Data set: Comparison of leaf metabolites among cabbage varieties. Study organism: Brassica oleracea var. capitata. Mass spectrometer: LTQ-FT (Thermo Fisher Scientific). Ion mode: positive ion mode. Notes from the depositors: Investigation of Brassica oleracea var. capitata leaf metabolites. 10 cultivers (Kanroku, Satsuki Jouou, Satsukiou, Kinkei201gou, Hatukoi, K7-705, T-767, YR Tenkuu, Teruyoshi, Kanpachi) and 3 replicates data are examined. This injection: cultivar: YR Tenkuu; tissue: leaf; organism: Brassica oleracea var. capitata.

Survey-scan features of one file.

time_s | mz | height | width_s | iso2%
2698 | 223.510 | 7.0e3 | 13 | -
2698 | 223.506 | 5.8e3 | 13 | -
2699 | 615.488 | 1.2e4 | 36 | -
2699 | 954.646 | 9.3e3 | 51 | -
2701 | 382.029 | 3.1e4 | 30 | -
2701 | 541.281 | 3.0e4 | 43 | -
2701 | 541.616 | 1.3e4 | 28 | -
2701 | 613.459 | 1.2e4 | 63 | -
2701 | 811.903 | 1.1e4 | 30 | -
2701 | 1219.781 | 9.0e3 | 19 | -
2701 | 640.286 | 8.6e3 | 43 | -
2701 | 775.496 | 7.2e3 | 39 | -
2703 | 621.271 | 8.4e3 | 22 | -
2707 | 308.000 | 3.3e4 | 34 | -
2707 | 378.018 | 1.6e4 | 17 | -
2707 | 1218.776 | 1.5e4 | 49 | -
2707 | 818.915 | 1.3e4 | 57 | -
2707 | 726.298 | 8.2e3 | 17 | -
2709 | 1102.774 | 8.6e3 | 13 | -
2710 | 380.040 | 2.0e4 | 28 | -
2710 | 235.186 | 1.1e4 | 38 | -
2710 | 613.495 | 1.1e4 | 9 | -
2710 | 540.603 | 1.1e4 | 22 | -
2710 | 379.046 | 9.2e3 | 15 | -
2712 | 463.130 | 2.6e4 | 74 | -
2712 | 480.157 | 1.8e4 | 60 | -
2712 | 727.396 | 7.1e3 | 15 | -
2712 | 391.284 | 7.0e3 | 11 | -
2714 | 309.997 | 2.4e4 | 26 | -
2714 | 345.282 | 1.7e4 | 23 | -
2714 | 381.026 | 9.7e3 | 36 | -
2716 | 539.620 | 1.0e4 | 12 | -
2718 | 1279.205 | 8.1e3 | 30 | -
2718 | 540.629 | 7.2e3 | 23 | -
2720 | 327.271 | 2.5e4 | 19 | -
2720 | 308.002 | 2.5e4 | 8 | -
2720 | 1102.620 | 1.0e4 | 69 | -
2720 | 811.444 | 9.4e3 | 19 | -
2720 | 1134.748 | 7.6e3 | 21 | -
2720 | 540.956 | 5.7e3 | 14 | -
2722 | 545.943 | 1.0e4 | 17 | -
2724 | 541.615 | 1.5e4 | 27 | -
2724 | 694.452 | 1.3e4 | 72 | -
2724 | 1101.632 | 1.3e4 | 28 | -
2726 | 266.232 | 2.5e4 | 11 | -
2726 | 1124.721 | 2.4e4 | 21 | -
2726 | 309.997 | 2.1e4 | 17 | -
2726 | 621.272 | 9.1e3 | 30 | -
2726 | 955.595 | 4.9e3 | 15 | -
2728 | 739.455 | 1.2e4 | 72 | -
2728 | 707.465 | 8.5e3 | 13 | -
2730 | 716.553 | 1.8e4 | 19 | -
2730 | 311.995 | 1.1e4 | 61 | -
2730 | 630.190 | 7.9e3 | 19 | -
2732 | 1142.658 | 1.2e4 | 21 | -
2732 | 756.484 | 5.9e3 | 11 | -
2733 | 376.051 | 7.2e3 | 79 | -
2733 | 1140.580 | 5.8e3 | 19 | -
2733 | 628.174 | 4.8e3 | 15 | -
2735 | 266.232 | 2.6e4 | 15 | -
2735 | 811.401 | 2.4e4 | 15 | -
2735 | 726.344 | 1.5e4 | 38 | -
2735 | 377.047 | 1.0e4 | 13 | -
2735 | 958.649 | 9.1e3 | 13 | -
2735 | 612.290 | 8.0e3 | 17 | -
2735 | 812.420 | 7.6e3 | 19 | -
2737 | 537.149 | 1.4e4 | 134 | -
2737 | 249.206 | 1.1e4 | 9 | -
2737 | 717.588 | 9.5e3 | 13 | -
2739 | 327.271 | 2.7e4 | 13 | -
2739 | 1125.609 | 1.3e4 | 83 | -
2741 | 551.351 | 3.1e4 | 23 | -
2741 | 345.282 | 1.6e4 | 23 | -
2743 | 308.000 | 2.7e4 | 38 | -
2743 | 463.131 | 2.2e4 | 52 | -
2743 | 617.514 | 9.4e3 | 13 | -
2743 | 758.497 | 9.0e3 | 19 | -
2743 | 1119.767 | 6.4e3 | 40 | -
2745 | 716.534 | 1.8e4 | 50 | -
2745 | 626.277 | 7.4e3 | 14 | -
2748 | 495.114 | 1.9e4 | 16 | -
2748 | 1123.790 | 8.5e3 | 16 | -
2750 | 327.271 | 3.2e4 | 10 | -
2750 | 309.997 | 2.4e4 | 25 | -
2750 | 750.491 | 7.1e3 | 15 | -
2752 | 381.035 | 3.8e4 | 14 | -
2752 | 733.464 | 1.4e4 | 48 | -
2752 | 381.026 | 7.3e3 | 44 | -
2752 | 756.575 | 5.7e3 | 12 | -
2756 | 308.000 | 2.9e4 | 14 | -
2756 | 717.538 | 7.8e3 | 12 | -
2756 | 1120.651 | 6.7e3 | 23 | -
2758 | 716.584 | 1.4e4 | 50 | -
2758 | 1104.707 | 1.3e4 | 15 | -
2758 | 519.139 | 1.2e4 | 29 | -
2758 | 655.397 | 1.0e4 | 27 | -
2758 | 540.927 | 7.5e3 | 29 | -
2760 | 554.156 | 7.0e3 | 23 | -
2760 | 327.264 | 5.1e3 | 14 | -
2762 | 756.539 | 9.5e3 | 40 | -
2762 | 391.284 | 9.3e3 | 23 | -
2764 | 308.000 | 3.0e4 | 25 | -
2764 | 740.523 | 1.4e4 | 72 | -
2764 | 1125.759 | 1.1e4 | 31 | -
2764 | 1118.795 | 8.1e3 | 8 | -
2766 | 540.622 | 9.3e3 | 73 | -
2766 | 224.186 | 4.9e3 | 9 | -
2768 | 309.997 | 2.3e4 | 11 | -
2768 | 630.191 | 1.1e4 | 17 | -
2770 | 382.029 | 2.8e4 | 25 | -
2770 | 378.018 | 1.4e4 | 86 | -
2770 | 1066.640 | 7.9e3 | 21 | -
2770 | 617.514 | 7.6e3 | 21 | -
2772 | 1124.722 | 2.4e4 | 82 | -
2772 | 266.232 | 2.3e4 | 35 | -
2772 | 718.547 | 1.9e4 | 25 | -
2772 | 223.506 | 1.1e4 | 13 | -
2772 | 1101.767 | 9.5e3 | 21 | -
2772 | 810.454 | 9.4e3 | 89 | -
2772 | 775.538 | 6.7e3 | 9 | -
2772 | 1141.582 | 6.0e3 | 15 | -
2774 | 756.520 | 6.3e3 | 32 | -
2774 | 611.264 | 6.1e3 | 23 | -
2775 | 726.299 | 9.2e3 | 23 | -
2775 | 811.878 | 6.5e3 | 17 | -
2777 | 397.382 | 1.8e4 | 21 | -
2777 | 541.616 | 9.2e3 | 13 | -
2779 | 1121.731 | 1.4e4 | 32 | -
2779 | 235.165 | 1.3e4 | 25 | -
2779 | 237.187 | 8.8e3 | 54 | -
2779 | 1139.571 | 7.6e3 | 12 | -
2781 | 376.022 | 1.5e4 | 40 | -
2781 | 707.464 | 1.2e4 | 33 | -
2781 | 1101.631 | 1.1e4 | 29 | -
2781 | 1100.713 | 8.6e3 | 13 | -
2783 | 1123.715 | 3.2e4 | 23 | -
2783 | 1133.743 | 2.0e4 | 95 | -
2783 | 776.232 | 1.3e4 | 13 | -
2783 | 610.306 | 1.2e4 | 64 | -
2783 | 812.419 | 1.2e4 | 32 | -
2783 | 307.994 | 5.6e3 | 19 | -
2785 | 382.029 | 3.2e4 | 64 | -
2785 | 612.289 | 1.5e4 | 31 | -
2785 | 379.046 | 1.2e4 | 44 | -
2785 | 545.944 | 1.2e4 | 13 | -
2785 | 378.048 | 8.4e3 | 71 | -
2787 | 609.315 | 7.5e3 | 29 | -
2789 | 1132.739 | 3.1e4 | 64 | -
2793 | 757.558 | 2.4e4 | 91 | -
2793 | 482.324 | 1.8e4 | 9 | -
2795 | 338.341 | 1.5e4 | 29 | -
2795 | 249.206 | 1.4e4 | 40 | -
2796 | 541.281 | 3.6e4 | 40 | -
2800 | 308.000 | 3.2e4 | 36 | -
2800 | 1118.648 | 1.8e4 | 87 | -
2800 | 1118.763 | 1.1e4 | 19 | -
2800 | 554.156 | 6.5e3 | 36 | -
2802 | 309.997 | 2.3e4 | 23 | -
2802 | 338.341 | 1.3e4 | 8 | -
2802 | 1104.708 | 1.1e4 | 23 | -
2802 | 398.386 | 9.2e3 | 19 | -
2802 | 554.187 | 7.2e3 | 23 | -
2804 | 1101.766 | 9.8e3 | 60 | -
2804 | 739.454 | 7.9e3 | 11 | -
2804 | 811.878 | 5.4e3 | 27 | -
2806 | 345.282 | 1.9e4 | 50 | -
2806 | 694.452 | 9.6e3 | 30 | -
2806 | 253.086 | 9.1e3 | 11 | -
2806 | 311.994 | 6.5e3 | 13 | -
2808 | 1039.488 | 9.5e3 | 30 | -
2808 | 223.509 | 8.9e3 | 17 | -
2810 | 338.341 | 1.5e4 | 43 | -
2810 | 223.506 | 1.1e4 | 43 | -
2810 | 545.944 | 8.5e3 | 21 | -
2810 | 1127.691 | 7.0e3 | 19 | -
2812 | 397.383 | 2.1e4 | 40 | -
2814 | 376.051 | 9.8e3 | 42 | -
2814 | 1139.566 | 8.8e3 | 30 | -
2816 | 327.271 | 2.8e4 | 49 | -
2816 | 235.165 | 1.7e4 | 19 | -
2816 | 612.288 | 1.2e4 | 9 | -
2817 | 537.149 | 2.0e4 | 153 | -
2817 | 376.022 | 1.9e4 | 17 | -
2817 | 378.018 | 1.4e4 | 28 | -
2817 | 1101.633 | 1.3e4 | 21 | -
2817 | 1142.657 | 9.7e3 | 17 | -
2817 | 1066.641 | 9.2e3 | 22 | -
2817 | 628.172 | 7.0e3 | 66 | -
2819 | 541.281 | 3.3e4 | 45 | -
2819 | 681.484 | 1.0e4 | 21 | -
2819 | 223.504 | 5.9e3 | 13 | -
2821 | 469.353 | 2.7e4 | 53 | -
2821 | 1219.778 | 1.2e4 | 64 | -
2821 | 1102.769 | 7.6e3 | 17 | -
2823 | 309.997 | 2.3e4 | 21 | -
2823 | 1102.619 | 1.1e4 | 26 | -
2825 | 377.048 | 1.0e4 | 41 | -
2827 | 311.994 | 9.2e3 | 37 | -
2829 | 1495.800 | 1.9e4 | 311 | -
2829 | 756.539 | 7.0e3 | 20 | -
